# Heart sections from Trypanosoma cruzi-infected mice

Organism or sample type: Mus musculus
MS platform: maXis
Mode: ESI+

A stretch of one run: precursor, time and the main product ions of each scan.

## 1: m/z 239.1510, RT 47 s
mz,intensity
79.0561,145
82.0316,165
89.0591,326
90.9491,173
107.9830,141
108.9600,157
128.9650,185
134.9756,282
154.9793,214
164.9875,153
186.9919,153
188.9247,519
192.9235,278
193.0469,157
196.9075,149
206.9394,999
211.9405,214
212.9550,145

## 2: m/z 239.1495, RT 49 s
mz,intensity
88.9702,313
90.9499,239
93.0226,160
105.9393,138
107.0875,138
121.9672,164
126.9699,149
136.9373,157
138.9772,138
138.9934,145
139.9968,145
172.9306,164
177.9853,160
188.9264,999
203.0205,145
206.9333,537
216.9202,220
234.9924,268

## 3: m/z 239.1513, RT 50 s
mz,intensity
100.9677,124
125.9628,141
126.9598,113
134.9792,120
150.9739,120
164.8079,113
164.9851,166
165.9931,275
170.9034,145
172.9145,109
188.9273,999
188.9855,194
189.9203,127
203.8960,120
206.9342,505
211.9441,162
216.9188,117
234.9851,191

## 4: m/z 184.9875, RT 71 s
mz,intensity
74.9365,181
75.9460,136
90.9504,766
93.9551,175
98.9731,188
103.9571,149
108.9599,999
113.9646,301
116.9746,782
117.9822,252
118.9709,265
126.9711,207
131.9779,753
134.9639,136
136.9570,443
139.9829,188
148.9658,420
154.9638,210

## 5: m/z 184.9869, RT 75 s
mz,intensity
88.9553,115
90.9487,132
96.0460,104
100.9409,110
108.9641,194
113.9658,363
114.9593,290
116.9748,999
117.9798,397
120.9089,115
120.9694,110
123.0808,180
126.9675,141
131.9750,647
132.9698,239
136.9472,107
148.9798,256
181.0217,104

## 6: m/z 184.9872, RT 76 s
mz,intensity
74.9524,239
90.9487,999
93.9577,188
108.9593,344
109.9585,120
113.9660,290
116.9730,562
117.9826,233
118.9441,308
126.9681,257
131.9764,481
134.9671,111
138.9543,117
138.9936,114
140.9158,153
148.9637,422
149.9845,293
182.9287,135

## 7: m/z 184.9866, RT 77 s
mz,intensity
84.9618,158
90.9492,805
93.0705,109
98.9745,120
100.9474,120
106.9678,210
107.9515,120
108.9566,390
113.9628,221
114.9657,161
116.9742,999
117.9813,257
118.9653,279
124.9729,109
131.9740,382
132.9789,300
148.9638,478
156.9732,139

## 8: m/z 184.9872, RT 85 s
mz,intensity
90.9491,638
91.9501,209
93.9563,290
108.9595,479
113.9665,283
114.9650,255
116.9500,212
116.9741,999
117.9796,342
119.9734,243
126.9699,137
131.9762,327
132.9805,143
136.9515,221
138.9652,159
148.9635,632
150.9582,215
159.9731,137

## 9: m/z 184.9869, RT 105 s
mz,intensity
74.9546,282
90.9501,331
97.9713,207
100.9340,145
105.0669,131
108.9580,689
109.0654,138
113.9621,183
116.9746,999
117.9811,203
118.9720,155
131.9788,231
135.9576,176
136.9587,200
148.9615,220
153.9729,162
154.9641,255
156.0817,145

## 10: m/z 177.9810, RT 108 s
mz,intensity
84.9607,234
90.9502,999
91.0565,979
95.0499,211
97.0084,230
108.9585,418
113.9641,277
118.9478,191
118.9978,222
119.0515,542
119.0944,195
125.9648,777
131.9809,230
132.9710,234
134.9962,277
136.9559,355
146.9653,230
150.9815,316

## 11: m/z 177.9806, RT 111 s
mz,intensity
74.9561,165
84.9629,213
90.9512,735
91.0554,999
99.0050,206
108.9596,393
114.9492,195
119.0499,246
124.9558,143
125.9649,191
128.9488,143
130.9994,206
132.9640,191
133.9620,147
135.9489,305
146.9621,239
151.0185,349
161.0006,176

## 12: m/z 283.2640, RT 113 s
mz,intensity
83.0889,166
89.0626,166
90.9472,158
93.0405,178
94.0781,158
106.9822,178
108.9601,465
116.9654,239
146.9625,154
150.9670,142
151.9796,271
152.9870,348
164.9847,999
181.9814,178
188.9181,388
190.9638,235
215.8994,178
233.9222,150

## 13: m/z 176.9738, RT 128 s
mz,intensity
89.9440,200
90.9500,282
91.0553,999
97.0088,243
105.0711,83
108.9595,251
114.9484,58
118.9198,57
119.0521,289
125.0074,177
125.9629,278
128.9523,58
143.0142,73
143.9735,71
146.9631,165
149.0129,62
150.9856,60
164.9746,57

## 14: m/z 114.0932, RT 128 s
mz,intensity
79.0567,132
90.9491,722
96.0100,67
97.0118,93
105.0127,93
105.0376,116
108.0098,106
108.9150,67
108.9597,714
114.0927,999

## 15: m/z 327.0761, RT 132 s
mz,intensity
79.0556,48
80.0396,45
105.0476,47
106.0532,125
107.0623,53
108.0705,113
131.0612,63
133.0657,101
134.0497,999
147.0824,137
159.0607,61
175.0753,148
200.0801,58
215.0940,66
230.0980,44
247.1226,560
248.1201,184
327.0801,62

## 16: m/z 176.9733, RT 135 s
mz,intensity
74.9755,63
90.9467,166
91.0556,999
94.0789,59
97.0044,104
106.9685,64
108.9609,159
110.0009,75
115.0576,61
117.0114,104
119.0514,406
120.0196,63
125.0229,57
125.9627,111
132.9626,93
133.9667,70
150.1049,75
153.0176,247

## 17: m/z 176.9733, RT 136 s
mz,intensity
88.9815,85
91.0559,999
95.0118,77
95.0537,106
107.0920,129
108.9564,190
116.9875,206
117.0731,80
119.0504,595
127.9736,100
131.0057,77
131.0864,142
136.9562,90
146.9654,88
147.0613,90
148.9685,95
149.0184,111
171.0222,121

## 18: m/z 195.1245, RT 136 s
mz,intensity
81.0737,126
88.9753,154
91.0574,129
92.9504,150
93.0729,147
95.0459,115
98.0648,119
103.0554,126
105.0468,122
107.0509,999
108.0517,234
121.0546,122
135.0488,716
136.0437,126
138.0672,126
150.0665,133
172.9393,119
184.9915,136

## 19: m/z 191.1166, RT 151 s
mz,intensity
92.9714,139
106.0641,144
108.0828,422
121.0180,124
121.9678,363
122.0611,169
132.0834,527
133.0664,253
134.0610,492
147.1121,199
150.0940,999
150.9710,174
151.0290,149
164.0664,189
167.9620,134
174.0924,194
181.0689,179
191.1206,527

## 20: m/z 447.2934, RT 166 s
mz,intensity
80.0481,22
84.0893,25
123.0612,21
125.0005,24
142.1623,23
149.9775,30
154.0621,32
158.9154,22
173.0782,23
193.0358,25
205.0063,25
207.0969,26
287.0647,22
303.1282,29
427.1623,30
429.2775,22
445.2741,121
447.2931,999

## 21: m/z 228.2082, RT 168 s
mz,intensity
74.9419,701
79.0599,614
81.0696,701
91.0574,894
95.0881,999
104.9540,736
118.9449,614
123.9433,736
131.9722,876
133.9763,648
141.0627,718
152.0439,683
156.1384,876
164.9746,771
172.0464,718
181.9526,789
216.9162,683
223.9008,946

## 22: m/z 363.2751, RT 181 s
mz,intensity
75.0281,70
89.0611,76
93.0426,160
138.9908,127
140.0822,95
153.0039,220
155.0213,238
157.0003,167
171.0171,999
172.9903,123
173.0115,76
173.1358,103
189.0274,164
204.9285,70
212.9678,93
230.1650,80
267.1539,93
363.2712,140

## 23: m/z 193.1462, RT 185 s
mz,intensity
83.0754,233
86.0662,238
93.9624,195
105.0739,185
107.0080,228
109.0775,257
112.9774,214
114.1476,262
116.9739,333
118.9708,243
119.0510,999
120.9662,214
123.0470,309
142.9893,205
157.9883,233
165.9916,190
174.9781,333
181.0712,314

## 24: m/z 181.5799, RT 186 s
mz,intensity
116.9735,504
122.0606,171
132.9727,166
134.9852,206
136.0868,157
142.9907,475
144.9860,304
146.0657,176
149.9602,304
151.0083,157
155.0047,157
156.1373,176
158.0099,171
166.0080,162
167.9977,401
173.0270,166
174.9783,999
176.9724,191

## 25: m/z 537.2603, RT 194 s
mz,intensity
80.0512,115
86.0960,32
91.0558,43
96.0451,52
105.0714,36
107.0875,220
119.0869,662
120.0910,61
123.0569,999
124.0601,108
135.0820,166

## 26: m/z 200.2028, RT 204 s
mz,intensity
88.0776,161
89.9426,65
95.0874,76
96.9419,86
108.9603,245
109.1045,106
116.9764,63
119.9551,76
123.9465,59
125.9615,118
128.9565,65
132.9593,55
146.9648,129
153.9553,186
158.9617,67
165.0837,69
176.9808,69
200.2040,999

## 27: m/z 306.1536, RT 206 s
mz,intensity
86.0913,177
91.0566,999
102.0921,461
104.1075,240
123.0567,442
124.0348,159
156.9468,155
181.9507,129
182.9397,151
187.9321,133
189.0087,136
208.9430,129
212.2455,254
227.9386,173
269.9657,217
276.9832,166
293.1464,147
294.0877,151

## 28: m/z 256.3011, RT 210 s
mz,intensity
74.9382,89
79.0547,53
94.9654,121
110.1055,142
116.9739,332
144.0895,89
158.9989,113
159.1169,138
168.9778,162
203.8809,57
205.9094,154
224.8989,142
237.7420,89
238.1336,57
239.1549,162
246.9100,178
251.9198,146
256.2974,999

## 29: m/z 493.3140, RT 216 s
mz,intensity
86.0966,182
87.1033,53
98.0353,30
98.9849,51
104.1088,118
110.0697,28
111.0466,34
125.0020,184
129.1054,27
144.0413,53
155.0724,44
175.0524,44
176.1065,34
184.0751,299
259.1100,34
287.1474,46
410.8924,26
493.3127,999

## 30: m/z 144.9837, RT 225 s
mz,intensity
76.9567,83
85.0382,68
94.9452,161
98.9508,59
117.9584,125
118.9759,40
121.9668,999
123.9661,83
126.9652,61
138.9891,73
